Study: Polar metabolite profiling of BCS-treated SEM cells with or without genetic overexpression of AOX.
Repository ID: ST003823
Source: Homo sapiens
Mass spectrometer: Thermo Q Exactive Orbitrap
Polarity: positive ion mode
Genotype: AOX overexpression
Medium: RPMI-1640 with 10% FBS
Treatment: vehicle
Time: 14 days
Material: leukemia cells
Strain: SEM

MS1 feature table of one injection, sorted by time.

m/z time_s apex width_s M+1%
988.307 740 3.6e4 11 -
243.964 742 5.2e5 23 6
505.957 742 3.9e5 21 -
385.045 742 1.6e5 17 16
499.949 742 7.8e4 20 -
271.005 742 5.1e4 9 -
292.987 742 4.8e4 9 -
296.984 742 4.4e4 17 -
522.986 742 3.8e4 15 -
521.936 742 3.3e4 12 -
118.079 742 3.3e4 37 -
259.938 743 9.6e4 23 -
823.589 743 7.7e4 17 76
546.986 743 5.7e4 18 -
705.789 743 4.4e4 52 -
383.020 743 4.3e4 12 -
527.939 745 8.5e4 20 -
706.505 745 6.2e4 12 -
361.038 745 5.4e4 15 -
364.201 745 3.7e4 11 -
135.080 745 3.2e4 133 -
296.205 745 3.2e4 26 -
306.092 748 2.6e5 9 11
328.073 748 2.0e5 11 -
250.987 748 1.6e5 419 -
263.087 748 5.5e4 9 -
250.050 748 4.1e4 23 -
370.096 748 3.9e4 11 -
158.093 748 3.8e4 38 -
115.086 749 2.9e5 17 -
464.938 749 8.0e4 23 -
70.065 749 7.7e4 18 -
218.987 749 5.4e4 11 -
710.501 751 6.8e4 51 -
402.085 751 6.6e4 12 -
407.041 752 4.5e4 11 -
302.988 752 3.6e4 11 -
142.948 754 4.8e4 91 -
164.128 754 3.7e4 82 -
369.247 755 1.4e5 20 -
221.003 755 4.6e4 85 -
190.049 757 8.0e4 466 -
424.100 759 1.0e5 11 -
832.235 759 3.8e4 63 61
341.001 765 3.5e4 16 -
621.438 766 6.7e4 14 -
144.102 769 2.1e5 19 -
161.128 773 4.9e5 19 8
830.586 773 4.0e4 29 -
827.749 773 3.5e4 22 -
296.044 774 4.2e4 91 -
175.144 776 4.8e4 31 -
237.196 776 3.9e4 311 -
405.007 779 7.5e4 14 -
598.066 779 6.4e4 12 -
545.965 780 2.3e5 20 27
586.991 780 7.3e4 20 -
152.056 780 7.1e4 62 -
243.157 780 3.8e4 26 -
603.022 780 3.3e4 9 -
563.974 782 1.1e5 23 27
567.943 783 5.4e4 25 -
562.990 783 4.6e4 22 -
561.940 783 4.2e4 17 -
142.086 787 5.5e4 470 -
179.128 787 4.7e4 463 -
828.752 787 3.7e4 23 -
366.064 788 3.2e4 12 -
142.122 790 5.2e4 461 -
193.158 790 4.0e4 381 -
621.188 791 3.4e4 14 -
127.061 811 7.0e4 133 -
177.108 811 4.3e4 22 -
199.091 813 8.1e4 25 -
988.699 813 6.5e4 11 -
621.564 814 3.2e4 14 -
84.080 816 5.6e4 23 -
246.180 818 2.4e5 15 -
154.123 818 2.2e5 15 -
136.100 818 1.1e5 17 -
90.094 818 1.1e5 15 -
366.212 818 3.9e4 9 -
476.194 819 2.4e5 9 -
687.104 819 9.9e4 11 -
382.013 819 7.2e4 14 -
401.047 819 6.8e4 14 -
468.180 819 6.3e4 8 -
84.044 819 5.9e4 17 -
154.130 819 5.8e4 17 -
464.002 819 4.0e4 11 -
250.050 819 3.6e4 11 -
366.038 821 3.6e5 14 11
276.070 821 2.3e5 11 -
286.054 821 2.0e5 12 -
194.044 821 1.5e5 11 -
258.060 821 1.2e5 11 -
212.055 821 9.4e4 12 -
385.070 821 9.3e4 12 -
555.143 821 8.5e4 9 -
681.087 821 5.1e4 8 -
240.050 821 4.8e4 9 -
423.029 821 4.5e4 12 -
380.127 821 4.4e4 6 -
422.034 821 4.4e4 9 -
400.052 821 4.0e4 8 -
168.138 822 3.9e4 449 -
192.167 822 3.4e4 317 -
388.020 824 8.1e4 15 -
407.052 824 6.1e4 15 -
993.499 824 4.6e4 48 -
618.068 824 3.4e4 15 -
779.783 825 6.5e4 12 -
293.174 825 3.9e4 452 -
125.038 835 4.6e4 300 -
857.462 836 6.3e4 9 -
213.184 836 3.2e4 122 -
993.298 836 3.2e4 16 -
779.511 838 6.6e4 32 -
617.942 838 4.2e4 28 -
714.804 839 9.7e4 26 -
715.055 839 4.9e4 14 -
70.065 841 1.5e5 9 -
101.071 841 6.9e4 76 -
710.357 841 6.7e4 8 -
779.328 841 5.2e4 11 -
133.086 841 4.7e4 457 -
159.065 841 3.9e4 263 -
833.235 841 3.7e4 47 -
384.293 841 3.5e4 23 -
296.205 841 3.4e4 273 -
236.149 841 3.2e4 101 -
245.193 841 3.2e4 99 -
383.215 841 3.2e4 20 -
714.636 842 1.4e5 8 -
89.107 842 1.2e5 279 -
779.419 842 1.1e5 14 -
714.720 842 1.1e5 12 -
779.602 842 9.3e4 29 -
155.070 842 8.5e4 45 -
82.013 842 5.2e4 320 -
828.585 842 4.3e4 22 -
185.153 842 4.2e4 409 -
227.164 842 3.3e4 319 -
405.297 842 3.3e4 31 -
238.114 844 6.3e4 20 -
857.563 844 4.3e4 12 -
292.072 844 3.2e4 8 -
175.126 845 2.1e5 14 -
202.180 845 8.8e4 479 -
75.075 845 8.1e4 22 -
253.096 845 7.1e4 18 -
175.105 845 6.0e4 17 -
179.090 845 6.0e4 34 -
187.096 845 5.5e4 392 -
714.470 845 5.3e4 34 -
621.438 845 5.1e4 14 -
371.210 845 3.8e4 11 -
237.080 845 3.8e4 18 -
89.079 845 3.5e4 330 -
197.100 847 5.1e5 17 5
158.092 847 2.9e5 22 -
130.097 847 2.2e5 20 -
219.082 847 1.7e5 18 -
218.186 847 1.6e5 28 -
185.118 847 1.6e5 12 -
363.170 847 9.2e4 488 -
187.131 847 7.7e4 20 -
157.108 847 6.3e4 17 -
462.145 847 5.6e4 133 -
122.084 847 4.5e4 22 -
186.196 847 4.4e4 455 -
219.108 847 4.1e4 8 -
386.204 847 4.0e4 11 -
231.158 847 3.7e4 240 -
274.273 847 3.7e4 14 -
381.218 847 3.6e4 11 -
310.221 847 3.5e4 444 -
230.138 847 3.4e4 23 -
308.278 847 3.3e4 320 -
178.107 847 3.2e4 371 -
114.055 847 3.2e4 356 -
114.110 847 3.2e4 28 -
291.252 847 3.2e4 218 -
185.124 848 2.8e5 15 -
184.130 848 2.5e5 20 -
72.081 848 2.1e5 288 -
175.108 848 1.2e5 15 -
779.692 848 8.5e4 9 -
229.090 848 7.6e4 15 -
213.074 848 5.9e4 14 -
136.105 848 4.9e4 107 -
140.126 848 4.2e4 457 -
186.112 848 3.8e4 203 -
175.147 848 3.8e4 11 -
183.138 848 3.6e4 425 -
71.084 848 3.6e4 418 -
124.041 848 3.5e4 300 -
235.056 848 3.5e4 18 -
432.277 848 3.2e4 14 -
207.109 850 2.1e5 18 -
